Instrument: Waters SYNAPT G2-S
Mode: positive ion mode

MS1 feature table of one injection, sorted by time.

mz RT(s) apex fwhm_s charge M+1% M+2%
163.062 57 3.1e3 3 - - -
286.140 57 2.7e3 5 - - -
158.081 57 2.6e3 5 - - -
169.098 57 2.2e3 5 - - -
287.083 57 2.2e3 4 - - -
183.113 57 2.1e3 6 - - -
285.086 57 1.7e3 4 - - -
234.065 57 1.7e3 4 - - -
272.072 57 1.6e3 6 - - -
159.024 57 1.4e3 6 - - -
176.092 57 1.3e3 8 - - -
318.077 57 1.1e3 6 - - -
330.041 57 1.1e3 10 - - -
162.077 57 1.1e3 6 - - -
180.066 57 1.0e3 6 - - -
216.056 57 9.9e2 6 - - -
331.061 57 9.5e2 5 - - -
158.040 57 9.2e2 5 - - -
506.186 57 8.0e2 5 - - -
247.129 57 7.1e2 8 - - -
171.025 57 6.1e2 12 - - -
224.104 57 5.6e2 10 - - -
170.013 57 5.6e2 6 - - -
327.067 57 5.3e2 8 - - -
202.029 57 5.0e2 5 - - -
421.084 58 5.1e3 4 - - -
142.050 58 3.1e3 4 - - -
261.145 58 2.9e3 3 - - -
349.072 58 2.8e3 5 - - -
361.035 58 2.6e3 4 - - -
162.056 58 2.6e3 6 - - -
343.025 58 2.4e3 4 - - -
196.097 58 2.1e3 5 - - -
185.042 58 1.8e3 6 - - -
228.085 58 1.7e3 6 - - -
226.977 58 1.6e3 3 - - -
256.093 58 1.4e3 4 - - -
178.087 58 1.4e3 7 - - -
483.085 58 1.3e3 6 - - -
243.044 58 9.4e2 7 - - -
